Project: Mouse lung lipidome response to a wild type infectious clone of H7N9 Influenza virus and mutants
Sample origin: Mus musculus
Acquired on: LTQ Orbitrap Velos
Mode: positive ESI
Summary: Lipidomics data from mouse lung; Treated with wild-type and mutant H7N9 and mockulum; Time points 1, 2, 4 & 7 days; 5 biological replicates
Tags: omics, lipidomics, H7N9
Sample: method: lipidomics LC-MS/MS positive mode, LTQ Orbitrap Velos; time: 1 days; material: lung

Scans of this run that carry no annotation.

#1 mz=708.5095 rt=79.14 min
495.2635 / 100; 551.3252 / 45; 439.2013 / 20; 448.8034 / 19; 514.8873 / 12; 607.3885 / 10; 622.8043 / 7; 184.0723 / 6; 100.1117 / 5; 558.9494 / 4

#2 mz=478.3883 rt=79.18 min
433.3785 / 100; 460.4578 / 21; 461.4597 / 7; 418.3973 / 4; 432.5183 / 4; 420.3250 / 3

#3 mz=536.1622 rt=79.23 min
299.0604 / 100; 281.0499 / 68; 149.0441 / 54; 415.0347 / 37; 344.9747 / 22; 359.0267 / 14; 167.0546 / 12; 221.0834 / 11; 223.0623 / 10; 341.0163 / 10; 417.8552 / 9; 476.8695 / 7; 100.1117 / 6; 239.0937 / 5

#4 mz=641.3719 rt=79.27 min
623.5409 / 100; 624.5966 / 44; 195.0801 / 44; 283.3201 / 30; 581.5457 / 30; 583.3974 / 29; 622.5634 / 24; 567.4888 / 18; 311.2940 / 14; 284.3507 / 13; 523.4617 / 13; 455.4327 / 12; 606.6599 / 12; 565.4812 / 11

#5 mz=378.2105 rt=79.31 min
360.2788 / 100; 361.2027 / 73; 359.3753 / 37; 318.2089 / 34; 319.0798 / 28; 100.0677 / 27; 123.0052 / 22; 320.2419 / 22; 321.2540 / 21; 336.3384 / 20; 141.0521 / 18; 343.3147 / 18; 99.0797 / 16; 333.2686 / 16

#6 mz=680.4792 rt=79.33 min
662.5082 / 100; 624.4216 / 26; 663.3927 / 18; 606.4713 / 11; 627.1004 / 11; 661.8767 / 9; 623.4537 / 8; 644.9102 / 8; 645.7529 / 8; 620.5435 / 6; 622.3800 / 5; 617.5837 / 4; 619.7980 / 4; 567.4896 / 4

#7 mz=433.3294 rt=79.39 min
275.1144 / 100; 289.1459 / 88; 141.0761 / 65; 127.0635 / 60; 320.9568 / 46; 322.8925 / 42; 85.1112 / 36; 293.1645 / 29; 307.2024 / 29; 415.3864 / 22; 148.9913 / 19; 99.1184 / 17; 416.3819 / 8; 211.0252 / 8

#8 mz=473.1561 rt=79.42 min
195.0350 / 100; 237.0817 / 36; 116.9677 / 18; 417.2159 / 16; 103.0749 / 13; 361.1551 / 10; 100.1120 / 4; 341.1526 / 3; 296.9410 / 3; 209.0770 / 3

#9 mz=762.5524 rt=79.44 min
100.1118 / 100; 184.0723 / 81; 551.3256 / 16; 607.3880 / 11; 495.2632 / 7

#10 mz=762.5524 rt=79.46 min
663.4523 / 100; 184.0019 / 13; 607.3737 / 10; 744.7188 / 8

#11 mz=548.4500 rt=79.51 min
530.4726 / 100; 531.4223 / 46; 449.4035 / 35; 488.2904 / 23; 490.2111 / 20; 512.3449 / 17; 448.4782 / 16; 513.3116 / 16; 306.1897 / 14; 418.2589 / 14; 503.4383 / 14; 475.4451 / 12; 491.1697 / 11; 529.7604 / 8

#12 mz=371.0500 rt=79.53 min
328.9849 / 100; 259.1877 / 79; 355.0369 / 69; 353.2692 / 40; 128.9638 / 30; 241.0372 / 23; 195.0768 / 21; 146.9482 / 17; 352.3268 / 16; 311.0252 / 13; 294.9861 / 12; 268.2147 / 10; 313.1312 / 7; 354.2961 / 7

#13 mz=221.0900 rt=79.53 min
221.0869 / 100; 118.9833 / 33; 161.0300 / 29; 179.0405 / 9; 104.9676 / 3; 160.9263 / 3; 116.9678 / 2; 132.9988 / 2; 102.9520 / 1

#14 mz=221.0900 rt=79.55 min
203.1611 / 100; 161.0293 / 46; 163.1022 / 25; 179.1924 / 15; 175.1999 / 11; 204.1072 / 8; 151.1228 / 7; 165.1498 / 6; 177.2125 / 6; 185.0478 / 5; 137.0331 / 5; 109.1060 / 4; 123.0501 / 4; 119.1129 / 4

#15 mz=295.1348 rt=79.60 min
237.0960 / 100; 277.2554 / 91; 235.0738 / 14; 259.2446 / 14; 123.1193 / 10; 278.1965 / 9; 207.1475 / 9; 267.3028 / 8; 253.1058 / 8; 249.2457 / 7; 221.2786 / 6; 238.2097 / 6; 149.1877 / 6; 183.1451 / 5

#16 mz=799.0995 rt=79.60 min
184.0723 / 100; 429.0627 / 74; 314.9229 / 21; 428.0654 / 17; 146.9812 / 11; 100.1114 / 11; 593.5844 / 11; 739.5679 / 10; 584.8765 / 7; 403.8034 / 7; 245.0711 / 7; 253.7680 / 7; 231.0103 / 6; 206.8432 / 6

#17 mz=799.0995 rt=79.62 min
781.7362 / 100; 739.6523 / 92; 780.7458 / 65; 740.7905 / 51; 755.6588 / 34; 184.0076 / 30; 429.1397 / 20; 605.4023 / 18; 737.8542 / 15; 657.6985 / 11; 741.6587 / 11; 637.7496 / 10; 763.8184 / 10; 738.8633 / 9

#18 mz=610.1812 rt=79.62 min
285.0081 / 100; 355.0680 / 67; 221.0831 / 51; 149.0442 / 46; 299.0603 / 43; 281.0498 / 29; 400.9827 / 28; 239.0936 / 26; 283.2618 / 21; 344.9746 / 16; 418.9931 / 14; 266.9971 / 14; 167.0542 / 9; 415.0338 / 7

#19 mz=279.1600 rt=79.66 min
204.9663 / 100; 261.1609 / 58; 148.9512 / 29; 166.9366 / 11; 243.2137 / 9; 221.1416 / 7; 237.0588 / 6; 123.1073 / 5; 262.0412 / 5; 205.8747 / 5; 219.1277 / 5; 233.2949 / 5; 251.2035 / 4; 195.0038 / 4

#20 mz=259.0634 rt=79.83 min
241.1832 / 100; 217.1764 / 67; 199.0781 / 51; 242.2582 / 45; 231.2917 / 12; 203.2119 / 12; 177.1636 / 11; 156.9392 / 10; 223.2458 / 10; 188.9835 / 9; 153.0992 / 8; 115.0079 / 8; 215.1776 / 8; 212.1891 / 8

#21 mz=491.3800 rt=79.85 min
473.3781 / 100; 431.3025 / 29; 474.2960 / 25; 433.2801 / 20; 450.0709 / 19; 403.3407 / 18; 392.4801 / 14; 446.3681 / 12; 435.2629 / 10; 455.4597 / 8; 417.4181 / 8; 482.9648 / 7; 454.7896 / 7; 449.1100 / 7

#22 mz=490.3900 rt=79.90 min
391.2826 / 100; 472.4270 / 85; 473.3541 / 64; 445.3315 / 60; 430.1882 / 26; 455.2056 / 19; 449.9915 / 17; 471.4877 / 15; 432.2902 / 12; 448.3020 / 11; 433.2026 / 10; 431.1848 / 10; 395.1548 / 10; 454.2995 / 8

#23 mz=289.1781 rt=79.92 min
172.9707 / 100; 174.9136 / 86; 106.0858 / 35; 229.0329 / 25; 116.9085 / 18; 228.2027 / 16; 144.9396 / 14; 107.0890 / 8; 190.9806 / 7; 227.1994 / 6; 271.1680 / 5; 271.2031 / 5; 130.9235 / 4; 232.9920 / 4

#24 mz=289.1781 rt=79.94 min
271.1803 / 100; 229.0680 / 63; 106.1246 / 37; 272.1783 / 28; 107.1479 / 22; 230.0707 / 17; 149.0575 / 11; 253.1746 / 9; 247.2121 / 8; 205.1785 / 8; 219.2513 / 6; 123.0657 / 6; 186.9704 / 5; 163.2144 / 5

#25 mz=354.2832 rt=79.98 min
103.0749 / 100; 175.0309 / 73; 337.2390 / 29; 336.4123 / 8

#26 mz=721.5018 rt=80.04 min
703.6967 / 100; 661.5234 / 90; 702.8782 / 35; 663.4465 / 27; 184.0737 / 21; 685.4512 / 20; 633.6207 / 19; 623.5640 / 19; 662.7404 / 19; 505.5367 / 15; 675.5868 / 15; 515.3740 / 14; 658.5898 / 13; 617.4712 / 13

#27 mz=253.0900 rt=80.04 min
168.9831 / 100; 108.9260 / 45; 211.0296 / 24; 132.9622 / 17; 126.9364 / 11; 195.0346 / 8; 116.9674 / 6; 100.1117 / 6; 150.9729 / 5; 235.1665 / 4; 217.1574 / 4; 109.1007 / 3

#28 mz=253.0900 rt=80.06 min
210.9458 / 100; 235.1272 / 50; 193.0671 / 19; 195.0155 / 17; 217.1150 / 13; 207.1264 / 8; 168.9056 / 8; 123.1102 / 6; 177.1133 / 4; 197.1596 / 3; 150.9709 / 3

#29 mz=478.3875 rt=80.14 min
433.3569 / 100; 460.4421 / 22; 461.4129 / 8; 418.4619 / 6; 420.4255 / 4; 379.3446 / 3; 434.3491 / 3

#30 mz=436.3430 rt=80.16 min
391.2870 / 100; 100.1070 / 38; 418.4315 / 18; 419.2958 / 7; 417.4270 / 6; 322.9090 / 5; 323.9828 / 4; 325.0280 / 3

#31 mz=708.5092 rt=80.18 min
551.3252 / 100; 607.3881 / 65; 495.2632 / 62; 514.8853 / 22; 663.4494 / 14; 622.8021 / 12; 448.8044 / 9; 540.8834 / 9; 184.0722 / 8; 558.9466 / 7; 542.8813 / 7; 516.9007 / 7; 100.1117 / 6; 532.8973 / 6

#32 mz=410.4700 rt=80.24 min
392.3289 / 100; 393.3177 / 46; 216.9772 / 42; 350.3324 / 26; 365.3235 / 17; 374.3508 / 15; 351.2617 / 14; 369.2264 / 8; 280.2055 / 7; 375.2884 / 6; 353.0867 / 5; 352.2581 / 5; 336.2253 / 5; 376.3950 / 5

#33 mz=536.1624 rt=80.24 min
299.0603 / 100; 281.0498 / 70; 149.0441 / 53; 415.0345 / 39; 344.9745 / 25; 359.0268 / 15; 167.0544 / 12; 221.0829 / 11; 223.0621 / 9; 341.0158 / 8; 417.8552 / 7; 476.8688 / 7; 239.0937 / 5; 326.9636 / 5

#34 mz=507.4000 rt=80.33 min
462.4134 / 100; 489.4962 / 70; 450.0969 / 20; 461.4858 / 18; 447.3810 / 14; 490.4985 / 11; 471.5111 / 11; 449.2747 / 10; 448.3815 / 9; 488.6785 / 7; 419.3317 / 4; 464.7155 / 3; 429.2820 / 3

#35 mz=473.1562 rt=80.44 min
195.0348 / 100; 237.0815 / 35; 116.9673 / 15; 103.0748 / 13; 417.2159 / 12; 361.1542 / 9; 267.1189 / 4; 341.1542 / 3

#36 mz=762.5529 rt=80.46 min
100.1117 / 100; 184.0723 / 76; 551.3255 / 16; 607.3879 / 12; 495.2635 / 8

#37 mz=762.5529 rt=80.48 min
663.4933 / 100; 183.9659 / 14; 607.4065 / 11; 744.7833 / 5

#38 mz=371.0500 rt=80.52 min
329.0331 / 100; 259.1465 / 97; 355.0541 / 78; 353.1574 / 50; 129.0016 / 30; 241.0772 / 27; 194.9968 / 24; 146.9997 / 23; 311.0814 / 18; 352.2220 / 12; 295.1011 / 10; 268.2589 / 9; 111.0193 / 8; 269.0559 / 8

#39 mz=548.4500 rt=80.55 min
530.4731 / 100; 449.4474 / 57; 531.4786 / 54; 490.2796 / 27; 529.6912 / 24; 306.0738 / 19; 305.1741 / 19; 503.4255 / 18; 488.4085 / 18; 513.3734 / 17; 417.2908 / 16; 475.5156 / 15; 418.2774 / 13; 473.1302 / 12

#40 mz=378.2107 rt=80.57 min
360.2239 / 100; 361.1732 / 44; 318.2377 / 23; 319.1587 / 19; 359.4050 / 17; 99.0526 / 15; 343.2030 / 14; 248.1707 / 13; 333.2703 / 13; 113.0502 / 12; 320.1511 / 12; 123.0586 / 9; 342.2393 / 8; 96.9939 / 8

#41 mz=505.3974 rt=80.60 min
487.4386 / 100; 445.3331 / 33; 447.1365 / 25; 488.4911 / 17; 448.4343 / 17; 459.3036 / 13; 460.3307 / 12; 446.3370 / 12; 431.3149 / 12; 319.2339 / 11; 486.7519 / 10; 417.3882 / 9; 281.1285 / 8; 496.8889 / 8

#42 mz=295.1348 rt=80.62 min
277.0909 / 100; 237.0375 / 86; 235.2048 / 10; 259.1769 / 9; 253.1872 / 9; 249.2209 / 9; 278.2168 / 8; 207.1098 / 7; 123.0214 / 5; 149.0446 / 5; 179.1320 / 5; 221.1790 / 4; 156.9615 / 4; 219.1715 / 3

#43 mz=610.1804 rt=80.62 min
355.0682 / 100; 285.0083 / 32; 221.0833 / 26; 299.0606 / 19; 149.0442 / 15; 281.0499 / 14; 239.0936 / 13; 400.9829 / 11; 283.2618 / 10; 415.0351 / 9; 418.9931 / 7; 344.9739 / 5; 266.9975 / 4; 100.1120 / 4

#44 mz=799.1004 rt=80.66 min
781.7218 / 100; 739.7317 / 92; 780.7886 / 67; 740.8369 / 52; 755.6863 / 31; 184.0689 / 23; 738.5825 / 19; 657.7383 / 17; 553.6495 / 15; 429.1487 / 14; 741.7250 / 13; 411.2426 / 12; 711.7537 / 12; 637.2185 / 12

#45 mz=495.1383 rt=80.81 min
259.0636 / 100; 439.2012 / 42; 383.1389 / 21; 327.0766 / 4

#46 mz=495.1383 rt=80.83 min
259.0188 / 100; 439.2109 / 47; 477.3748 / 14; 476.4538 / 6; 435.2198 / 5; 450.3808 / 4; 449.3950 / 4; 383.1659 / 3

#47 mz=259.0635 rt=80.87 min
241.1335 / 100; 242.1611 / 54; 217.1227 / 44; 199.2137 / 29; 175.1043 / 24; 201.1384 / 20; 157.0658 / 15; 213.2573 / 10; 215.9186 / 8; 227.2194 / 8; 123.1013 / 8; 169.2147 / 8; 159.1490 / 7; 215.1564 / 6

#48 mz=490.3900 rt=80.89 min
391.3273 / 100; 472.4574 / 96; 445.3759 / 75; 473.3961 / 68; 455.2421 / 28; 427.3141 / 21; 430.4123 / 20; 432.4709 / 14; 471.5255 / 14; 416.3025 / 12; 481.9706 / 12; 454.2831 / 11; 450.1246 / 11; 431.2825 / 10

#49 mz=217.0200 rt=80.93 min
199.0559 / 100; 157.1110 / 69; 173.0664 / 65; 175.9577 / 60; 155.1336 / 43; 175.1163 / 30; 158.0818 / 23; 189.1577 / 20; 161.1458 / 10; 139.1456 / 9; 171.1778 / 9; 128.9505 / 8; 160.0724 / 7; 159.1294 / 6

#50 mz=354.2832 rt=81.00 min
103.0456 / 100; 175.0605 / 70; 337.2427 / 30

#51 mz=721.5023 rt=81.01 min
184.0722 / 100; 185.0764 / 14; 100.1113 / 9; 223.7670 / 6; 530.3001 / 6; 224.8439 / 5; 94.1188 / 5; 118.1331 / 5; 119.0251 / 5; 481.2151 / 4; 270.8634 / 4; 301.3688 / 4

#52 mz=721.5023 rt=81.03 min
703.6167 / 100; 661.3517 / 89; 704.6520 / 29; 591.5184 / 21; 702.7775 / 20; 184.0500 / 18; 531.5266 / 17; 647.5193 / 16; 469.3672 / 16; 623.6393 / 13; 675.7212 / 13; 578.8799 / 12; 597.5757 / 12; 685.7686 / 11

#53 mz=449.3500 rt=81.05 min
431.3469 / 100; 290.1474 / 99; 291.1437 / 98; 141.0543 / 91; 142.1013 / 67; 309.2099 / 46; 289.2164 / 45; 308.2241 / 33; 389.3927 / 28; 143.1623 / 20; 99.0925 / 19; 432.3006 / 14; 86.1138 / 14; 100.1131 / 14

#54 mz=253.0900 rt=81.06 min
168.9831 / 100; 108.9260 / 47; 211.0296 / 24; 132.9622 / 15; 126.9365 / 12; 195.0348 / 7; 116.9676 / 6; 100.1117 / 6; 150.9727 / 4; 235.1663 / 4; 109.1006 / 4; 217.1576 / 4

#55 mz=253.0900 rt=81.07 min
210.9683 / 100; 235.1295 / 58; 195.0655 / 24; 193.1152 / 16; 217.1890 / 12; 207.1862 / 8; 169.0756 / 6; 236.0476 / 5; 123.0199 / 5; 225.1189 / 3; 151.0733 / 3; 137.0961 / 3; 197.1584 / 3

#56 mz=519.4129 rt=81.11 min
501.3665 / 100; 502.3208 / 19; 459.4650 / 17; 461.4266 / 16; 503.2378 / 15; 445.3739 / 13; 483.5075 / 9; 474.3701 / 9; 313.2293 / 8; 420.3437 / 8; 403.2982 / 8; 473.5611 / 8; 281.1085 / 7; 431.3543 / 7

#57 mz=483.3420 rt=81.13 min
483.3355 / 100; 465.2638 / 21; 466.3079 / 11; 423.1342 / 10; 259.0446 / 7; 329.1312 / 7; 343.2112 / 7; 425.2837 / 4; 447.3975 / 4; 364.9277 / 4; 395.2834 / 4; 353.1856 / 3; 251.1691 / 3; 409.2463 / 3

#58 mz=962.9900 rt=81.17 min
945.8574 / 100; 944.9435 / 64; 927.9459 / 50; 902.7411 / 35; 905.0090 / 28; 311.2672 / 16; 919.0925 / 14; 758.9117 / 14; 927.1210 / 13; 661.6194 / 13; 863.7322 / 13; 934.1000 / 13; 599.5276 / 11; 647.5897 / 11

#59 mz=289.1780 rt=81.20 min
271.2344 / 100; 228.9060 / 67; 106.0750 / 41; 107.0722 / 21; 272.1301 / 19; 231.1312 / 17; 230.0295 / 14; 243.2239 / 10; 177.1627 / 9; 253.1422 / 8; 205.0566 / 6; 246.0691 / 6; 245.1108 / 6; 193.2423 / 5

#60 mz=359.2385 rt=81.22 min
341.3300 / 100; 342.2808 / 43; 285.1747 / 24; 317.2365 / 20; 123.0509 / 19; 299.2161 / 15; 237.1318 / 12; 323.2691 / 11; 331.3872 / 10; 211.1099 / 9; 137.1110 / 9; 296.2296 / 9; 271.1590 / 8; 255.1285 / 8

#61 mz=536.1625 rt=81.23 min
299.0605 / 100; 281.0499 / 73; 149.0441 / 52; 415.0348 / 42; 344.9745 / 23; 359.0272 / 16; 221.0831 / 14; 167.0546 / 14; 341.0159 / 10; 223.0624 / 10; 417.8552 / 8; 476.8692 / 8; 326.9636 / 6; 100.1116 / 6

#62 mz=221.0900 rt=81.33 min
221.0865 / 100; 118.9832 / 78; 161.0298 / 49; 179.0403 / 17; 104.9676 / 8; 116.9675 / 6; 132.9987 / 5; 102.9520 / 4; 160.9260 / 4

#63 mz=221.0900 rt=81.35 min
203.1194 / 100; 160.9860 / 33; 163.0618 / 22; 175.2198 / 14; 179.0844 / 13; 165.1178 / 11; 177.1816 / 7; 161.8015 / 6; 137.0427 / 5; 204.0203 / 5; 149.0161 / 4; 135.1430 / 3; 113.0636 / 3

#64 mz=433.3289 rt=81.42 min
275.0604 / 100; 289.2010 / 89; 141.0597 / 70; 127.0269 / 59; 320.8531 / 55; 322.8732 / 42; 85.0855 / 34; 293.1116 / 27; 307.1205 / 24; 148.9487 / 22; 415.3780 / 21; 99.0475 / 14; 318.9613 / 9; 416.2404 / 9

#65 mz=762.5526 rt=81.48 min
100.1117 / 100; 184.0722 / 73; 551.3250 / 15; 607.3885 / 10; 495.2629 / 8

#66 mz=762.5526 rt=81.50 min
663.5135 / 100; 184.0193 / 14; 607.4706 / 12; 744.8260 / 8; 702.7272 / 3

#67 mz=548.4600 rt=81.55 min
530.3379 / 100; 531.4232 / 71; 449.4503 / 32; 490.5919 / 22; 488.4067 / 18; 489.4611 / 17; 448.4664 / 17; 306.1437 / 16; 418.3803 / 16; 305.1222 / 15; 475.4289 / 14; 474.4478 / 12; 461.4678 / 10; 513.3461 / 10

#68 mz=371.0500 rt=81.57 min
259.1346 / 100; 329.0062 / 82; 355.0660 / 81; 353.1936 / 44; 129.0028 / 32; 241.1023 / 32; 147.0005 / 28; 310.9895 / 25; 194.9980 / 23; 268.2813 / 13; 295.0533 / 12; 352.2800 / 10; 354.1769 / 6; 255.1319 / 6

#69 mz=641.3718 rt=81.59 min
623.5636 / 100; 581.3466 / 50; 622.6544 / 43; 624.5564 / 37; 194.9782 / 36; 283.3069 / 33; 583.5834 / 21; 582.7066 / 21; 312.3615 / 20; 469.5455 / 20; 509.5071 / 18; 311.3112 / 16; 284.3034 / 15; 597.4766 / 15

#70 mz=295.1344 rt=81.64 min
277.1736 / 100; 237.0410 / 88; 235.0640 / 15; 259.1490 / 10; 278.0918 / 10; 249.2370 / 10; 123.0539 / 10; 207.1497 / 10; 137.1129 / 6; 253.0962 / 6; 221.1155 / 6; 219.1596 / 6; 267.1823 / 5; 238.9441 / 5

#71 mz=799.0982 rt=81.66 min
781.7657 / 100; 739.7609 / 88; 780.8424 / 76; 740.7245 / 38; 738.7959 / 23; 184.0824 / 19; 657.7662 / 17; 429.2120 / 15; 763.8142 / 15; 605.0350 / 13; 755.6570 / 12; 725.4332 / 12; 669.6621 / 11; 756.7146 / 11

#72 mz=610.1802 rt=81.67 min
285.0081 / 100; 355.0680 / 67; 221.0830 / 49; 149.0440 / 40; 299.0604 / 38; 281.0498 / 28; 239.0937 / 26; 400.9828 / 26; 283.2618 / 17; 344.9750 / 16; 418.9935 / 16; 266.9972 / 11; 225.0418 / 9; 167.0546 / 8

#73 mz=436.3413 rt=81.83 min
391.2803 / 100; 100.1215 / 35; 418.3856 / 20; 419.3505 / 8; 390.4321 / 7; 322.8882 / 6; 417.3957 / 5; 376.2648 / 5; 324.9074 / 3

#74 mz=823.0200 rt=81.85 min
764.8710 / 100; 629.0563 / 68; 549.6152 / 29; 763.6672 / 25; 551.5546 / 24; 805.6760 / 22; 804.6731 / 15; 523.5738 / 13; 762.6779 / 9; 577.6191 / 8; 628.1216 / 5; 705.5929 / 5; 550.8899 / 4; 787.6497 / 4

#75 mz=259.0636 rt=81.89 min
241.2883 / 100; 217.1129 / 51; 242.2238 / 44; 156.9900 / 26; 215.1331 / 24; 199.1442 / 23; 201.0958 / 15; 231.1994 / 13; 197.1312 / 12; 185.1042 / 12; 135.0761 / 10; 240.1709 / 8; 203.2390 / 7; 216.1069 / 7

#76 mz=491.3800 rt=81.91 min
473.4389 / 100; 431.3078 / 35; 474.5209 / 17; 433.3983 / 15; 403.4156 / 14; 417.3260 / 13; 435.3479 / 11; 454.9728 / 11; 392.4428 / 11; 482.6784 / 9; 333.2043 / 7; 449.9889 / 7; 449.2920 / 7; 361.2877 / 6

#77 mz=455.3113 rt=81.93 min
437.3546 / 100; 438.3712 / 50; 395.1682 / 40; 325.1871 / 27; 381.3020 / 21; 315.2133 / 18; 397.2754 / 15; 323.1611 / 15; 329.2421 / 14; 295.2513 / 13; 267.1364 / 13; 399.2153 / 13; 265.2296 / 12; 436.4462 / 11

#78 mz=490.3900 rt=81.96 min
472.3952 / 100; 391.2409 / 72; 473.2862 / 62; 445.3159 / 44; 430.2711 / 23; 454.5034 / 20; 455.2899 / 17; 433.2310 / 17; 481.5163 / 16; 432.2419 / 14; 431.1564 / 12; 450.1215 / 9; 405.1246 / 8; 434.3155 / 8

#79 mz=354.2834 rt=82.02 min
103.0739 / 100; 175.0750 / 68; 337.1988 / 29; 336.3884 / 7

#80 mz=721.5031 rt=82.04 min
184.0722 / 100; 185.0760 / 16; 181.0836 / 9; 100.1117 / 8; 123.0417 / 6; 675.2962 / 6; 659.4503 / 6; 187.9985 / 6; 403.7523 / 6; 714.2179 / 6; 115.0698 / 6; 521.5832 / 5; 191.2266 / 5; 361.8712 / 5

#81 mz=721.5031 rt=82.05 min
703.5758 / 100; 661.5256 / 82; 184.0423 / 29; 547.4107 / 23; 578.5417 / 23; 533.4574 / 22; 517.3597 / 20; 591.5028 / 19; 633.5234 / 19; 647.5040 / 18; 663.3853 / 17; 676.6631 / 17; 675.6149 / 16; 623.6193 / 16

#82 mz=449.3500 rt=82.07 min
291.1716 / 100; 290.1804 / 96; 141.0699 / 94; 431.4121 / 83; 142.1098 / 72; 289.2585 / 45; 309.1998 / 41; 85.0958 / 35; 308.1891 / 32; 389.3718 / 30; 99.0933 / 21; 143.0977 / 17; 391.3355 / 16; 433.1617 / 12

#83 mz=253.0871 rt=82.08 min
168.9833 / 100; 108.9262 / 89; 132.9624 / 29; 211.0300 / 19; 126.9366 / 16; 116.9677 / 10; 100.1118 / 9; 150.9731 / 7; 195.0351 / 6; 109.1009 / 5; 95.0851 / 5; 149.1321 / 4; 195.1002 / 4; 123.1162 / 4

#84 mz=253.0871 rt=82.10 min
210.9404 / 100; 235.1225 / 61; 194.9719 / 26; 193.0144 / 21; 217.1098 / 19; 168.9927 / 9; 59.0771 / 9; 179.1332 / 6; 207.1269 / 6; 151.1372 / 5; 236.1586 / 4; 165.0509 / 4; 197.1238 / 4; 123.1320 / 3

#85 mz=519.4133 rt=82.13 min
501.4744 / 100; 461.3370 / 25; 459.3805 / 21; 502.4964 / 15; 445.3809 / 14; 457.4515 / 12; 420.3586 / 12; 483.5815 / 11; 431.4354 / 11; 473.4559 / 11; 281.1837 / 10; 387.2783 / 10; 503.2462 / 9; 313.2403 / 8

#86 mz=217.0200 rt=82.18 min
199.1374 / 100; 157.1483 / 91; 176.0203 / 81; 173.0779 / 76; 155.1750 / 57; 157.9985 / 32; 185.1478 / 26; 175.2216 / 25; 159.1336 / 14; 147.1153 / 14; 111.0852 / 11; 200.1743 / 11; 174.0562 / 11; 161.1190 / 10

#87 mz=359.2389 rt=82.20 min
341.2432 / 100; 299.1413 / 36; 342.3408 / 34; 271.1806 / 23; 313.3308 / 20; 197.1878 / 17; 317.1350 / 17; 314.2486 / 14; 285.1541 / 13; 123.0140 / 12; 211.1242 / 12; 323.3038 / 12; 301.1176 / 11; 151.0949 / 11

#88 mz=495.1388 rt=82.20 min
259.0635 / 100; 383.1387 / 48; 439.2012 / 43; 327.0765 / 28; 217.0168 / 3

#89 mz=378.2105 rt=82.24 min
360.2750 / 100; 361.1819 / 81; 359.4009 / 28; 318.2239 / 24; 319.2167 / 23; 343.2091 / 21; 320.1603 / 17; 123.0613 / 15; 333.2987 / 15; 315.1624 / 15; 248.1922 / 15; 115.1061 / 13; 99.0867 / 12; 289.2249 / 11

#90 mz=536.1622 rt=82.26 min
299.0604 / 100; 281.0499 / 76; 149.0441 / 59; 415.0347 / 45; 344.9746 / 24; 359.0267 / 15; 221.0831 / 13; 167.0545 / 12; 341.0161 / 10; 223.0623 / 10; 476.8683 / 8; 417.8554 / 7; 239.0934 / 7; 326.9643 / 5

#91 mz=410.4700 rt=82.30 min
392.3526 / 100; 393.3538 / 68; 216.9123 / 52; 350.2012 / 36; 351.1155 / 18; 368.3737 / 15; 369.1743 / 14; 375.3575 / 11; 353.1508 / 10; 352.2864 / 9; 336.4115 / 7; 335.1585 / 7; 311.2023 / 6; 97.0878 / 6
